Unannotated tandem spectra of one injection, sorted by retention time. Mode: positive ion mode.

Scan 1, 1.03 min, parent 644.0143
Mz = 644.014; rel = 1.00 | Mz = 640.981; rel = 0.09
Mz = 623.991; rel = 0.17 | Mz = 602.997; rel = 0.07
Mz = 602.035; rel = 0.28 | Mz = 602.000; rel = 0.18
Mz = 600.008; rel = 0.08 | Mz = 582.028; rel = 0.08
Mz = 581.986; rel = 0.07 | Mz = 571.707; rel = 0.06
Mz = 548.972; rel = 0.12 | Mz = 521.973; rel = 0.11
Mz = 517.987; rel = 0.07 | Mz = 509.139; rel = 0.06
Mz = 475.992; rel = 0.08 | Mz = 473.016; rel = 0.07
Mz = 433.721; rel = 0.06 | Mz = 408.999; rel = 0.15
Mz = 366.057; rel = 0.14 | Mz = 359.123; rel = 0.12
Mz = 321.127; rel = 0.07 | Mz = 319.878; rel = 0.15

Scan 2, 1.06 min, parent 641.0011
Mz = 637.926; rel = 0.14 | Mz = 626.537; rel = 0.05
Mz = 622.000; rel = 0.08 | Mz = 619.991; rel = 0.16
Mz = 619.930; rel = 0.09 | Mz = 604.040; rel = 0.10
Mz = 603.215; rel = 0.05 | Mz = 603.055; rel = 0.06
Mz = 603.012; rel = 0.40 | Mz = 602.030; rel = 1.00
Mz = 601.904; rel = 0.11 | Mz = 583.430; rel = 0.10
Mz = 581.952; rel = 0.11 | Mz = 529.637; rel = 0.11
Mz = 518.042; rel = 0.11 | Mz = 485.837; rel = 0.07
Mz = 435.991; rel = 0.18 | Mz = 415.490; rel = 0.12
Mz = 343.071; rel = 0.09 | Mz = 248.983; rel = 0.13

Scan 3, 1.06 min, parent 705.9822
Mz = 686.120; rel = 0.28 | Mz = 685.966; rel = 0.30
Mz = 660.919; rel = 0.26 | Mz = 645.011; rel = 0.25
Mz = 643.998; rel = 1.00 | Mz = 635.155; rel = 0.27
Mz = 631.460; rel = 0.29 | Mz = 624.032; rel = 0.26
Mz = 612.395; rel = 0.29 | Mz = 603.029; rel = 0.36
Mz = 602.026; rel = 0.97 | Mz = 599.969; rel = 0.22
Mz = 583.024; rel = 0.40 | Mz = 582.026; rel = 0.33
Mz = 549.957; rel = 0.28 | Mz = 538.018; rel = 0.25
Mz = 516.946; rel = 0.29 | Mz = 497.443; rel = 0.20
Mz = 476.002; rel = 0.29 | Mz = 372.969; rel = 0.30
Mz = 254.827; rel = 0.37 | Mz = 249.979; rel = 0.36

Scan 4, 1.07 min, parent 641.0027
Mz = 620.942; rel = 0.09 | Mz = 603.049; rel = 0.35
Mz = 602.050; rel = 0.74 | Mz = 602.019; rel = 1.00
Mz = 598.024; rel = 0.16 | Mz = 579.110; rel = 0.18
Mz = 564.862; rel = 0.11 | Mz = 561.971; rel = 0.17
Mz = 558.029; rel = 0.19 | Mz = 555.899; rel = 0.18
Mz = 540.972; rel = 0.15 | Mz = 519.977; rel = 0.26
Mz = 518.008; rel = 0.08 | Mz = 484.083; rel = 0.19
Mz = 456.021; rel = 0.22 | Mz = 371.963; rel = 0.14

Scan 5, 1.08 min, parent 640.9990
Mz = 637.987; rel = 0.09 | Mz = 625.449; rel = 0.08
Mz = 622.031; rel = 0.12 | Mz = 603.029; rel = 0.16
Mz = 602.018; rel = 1.00 | Mz = 597.120; rel = 0.06
Mz = 586.516; rel = 0.05 | Mz = 582.028; rel = 0.11
Mz = 562.001; rel = 0.11 | Mz = 550.901; rel = 0.07
Mz = 524.849; rel = 0.09 | Mz = 517.981; rel = 0.07
Mz = 497.721; rel = 0.06 | Mz = 486.787; rel = 0.08
Mz = 479.985; rel = 0.07 | Mz = 455.969; rel = 0.04
Mz = 437.055; rel = 0.07 | Mz = 433.938; rel = 0.09
Mz = 365.035; rel = 0.09

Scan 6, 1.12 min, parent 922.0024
Mz = 917.633; rel = 0.84 | Mz = 849.791; rel = 0.60
Mz = 849.062; rel = 0.37 | Mz = 825.586; rel = 0.32
Mz = 813.682; rel = 0.27 | Mz = 804.570; rel = 1.00
Mz = 779.881; rel = 0.27 | Mz = 763.937; rel = 0.45
Mz = 714.773; rel = 0.58 | Mz = 705.931; rel = 0.50
Mz = 700.903; rel = 0.87 | Mz = 670.772; rel = 0.57
Mz = 622.034; rel = 0.65 | Mz = 609.990; rel = 0.54
Mz = 479.844; rel = 0.43 | Mz = 466.954; rel = 0.60
Mz = 446.969; rel = 0.80 | Mz = 301.896; rel = 0.75
Mz = 254.077; rel = 0.68 | Mz = 248.022; rel = 0.68
Mz = 206.937; rel = 0.53

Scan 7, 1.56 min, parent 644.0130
Mz = 644.011; rel = 1.00 | Mz = 637.963; rel = 0.11
Mz = 631.034; rel = 0.18 | Mz = 619.966; rel = 0.17
Mz = 617.975; rel = 0.10 | Mz = 604.047; rel = 0.10
Mz = 602.072; rel = 0.13 | Mz = 602.032; rel = 0.27
Mz = 601.973; rel = 0.13 | Mz = 562.007; rel = 0.20
Mz = 542.033; rel = 0.12 | Mz = 540.934; rel = 0.10
Mz = 529.061; rel = 0.14 | Mz = 519.981; rel = 0.11
Mz = 476.973; rel = 0.14 | Mz = 432.896; rel = 0.10
Mz = 393.971; rel = 0.12 | Mz = 330.942; rel = 0.13
Mz = 329.982; rel = 0.12 | Mz = 313.192; rel = 0.12
Mz = 290.936; rel = 0.16 | Mz = 230.889; rel = 0.11

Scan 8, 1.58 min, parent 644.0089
Mz = 641.458; rel = 0.19 | Mz = 619.980; rel = 0.13
Mz = 617.934; rel = 0.15 | Mz = 610.964; rel = 0.11
Mz = 603.034; rel = 0.22 | Mz = 602.085; rel = 0.23
Mz = 602.013; rel = 1.00 | Mz = 597.989; rel = 0.10
Mz = 579.937; rel = 0.27 | Mz = 540.003; rel = 0.16
Mz = 539.018; rel = 0.19 | Mz = 538.022; rel = 0.14
Mz = 518.013; rel = 0.34 | Mz = 499.981; rel = 0.17
Mz = 459.993; rel = 0.11 | Mz = 455.975; rel = 0.13
Mz = 402.819; rel = 0.12 | Mz = 354.189; rel = 0.11
Mz = 351.007; rel = 0.14 | Mz = 334.917; rel = 0.12
Mz = 328.953; rel = 0.13 | Mz = 241.066; rel = 0.17

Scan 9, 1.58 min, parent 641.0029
Mz = 617.970; rel = 0.11 | Mz = 603.026; rel = 0.10
Mz = 602.017; rel = 1.00 | Mz = 601.979; rel = 0.38
Mz = 598.967; rel = 0.12 | Mz = 561.974; rel = 0.11
Mz = 539.997; rel = 0.30 | Mz = 524.872; rel = 0.09
Mz = 523.117; rel = 0.11 | Mz = 522.001; rel = 0.11
Mz = 518.994; rel = 0.13 | Mz = 518.910; rel = 0.08
Mz = 518.026; rel = 0.14 | Mz = 475.206; rel = 0.08
Mz = 457.988; rel = 0.12 | Mz = 454.016; rel = 0.11
Mz = 326.016; rel = 0.25 | Mz = 320.988; rel = 0.11
Mz = 317.040; rel = 0.12 | Mz = 299.273; rel = 0.12
Mz = 290.936; rel = 0.12 | Mz = 206.970; rel = 0.16

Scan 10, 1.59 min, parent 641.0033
Mz = 617.975; rel = 0.15 | Mz = 608.605; rel = 0.09
Mz = 603.997; rel = 0.27 | Mz = 603.033; rel = 0.32
Mz = 602.093; rel = 0.13 | Mz = 602.013; rel = 1.00
Mz = 582.028; rel = 0.21 | Mz = 570.222; rel = 0.08
Mz = 540.038; rel = 0.23 | Mz = 536.909; rel = 0.10
Mz = 521.168; rel = 0.11 | Mz = 448.805; rel = 0.17
Mz = 438.159; rel = 0.26 | Mz = 412.827; rel = 0.14
Mz = 375.051; rel = 0.18 | Mz = 313.206; rel = 0.20
Mz = 290.140; rel = 0.14 | Mz = 258.944; rel = 0.16
Mz = 257.053; rel = 0.18 | Mz = 228.973; rel = 0.24
Mz = 209.102; rel = 0.08

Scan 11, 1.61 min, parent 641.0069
Mz = 619.983; rel = 0.09 | Mz = 603.047; rel = 0.07
Mz = 602.025; rel = 1.00 | Mz = 562.013; rel = 0.09
Mz = 542.010; rel = 0.09 | Mz = 540.025; rel = 0.17
Mz = 476.905; rel = 0.09 | Mz = 458.748; rel = 0.07
Mz = 449.002; rel = 0.14 | Mz = 441.102; rel = 0.18
Mz = 430.904; rel = 0.15 | Mz = 355.051; rel = 0.12
Mz = 335.873; rel = 0.05 | Mz = 211.970; rel = 0.09

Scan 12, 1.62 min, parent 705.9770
Mz = 705.980; rel = 1.00 | Mz = 691.202; rel = 0.13
Mz = 686.977; rel = 0.13 | Mz = 686.927; rel = 0.10
Mz = 685.959; rel = 0.14 | Mz = 645.005; rel = 0.23
Mz = 644.005; rel = 0.75 | Mz = 622.034; rel = 0.46
Mz = 621.089; rel = 0.15 | Mz = 604.062; rel = 0.13
Mz = 603.017; rel = 0.25 | Mz = 602.021; rel = 0.66
Mz = 518.028; rel = 0.14 | Mz = 513.929; rel = 0.13
Mz = 480.900; rel = 0.11 | Mz = 474.023; rel = 0.11
Mz = 461.925; rel = 0.16 | Mz = 455.983; rel = 0.11
Mz = 425.862; rel = 0.10 | Mz = 314.902; rel = 0.13
Mz = 301.927; rel = 0.17 | Mz = 290.004; rel = 0.10

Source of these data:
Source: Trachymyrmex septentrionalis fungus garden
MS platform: maXis
Study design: Fungus gardens of the ant Trachymyrmex septentrionalis were extracted and profiled by LC-MS/MS for metabolomics. Samples are numbered fungus garden extracts with no explicit treatment groups, alongside methanol blanks and standard mixes.
Method: C18 UHPLC, maXis Q-TOF ESI
Extract: DCM:MeOH 2:1
Material: fungus garden
Title: 20180213 NSF FGA metadata MassIVE
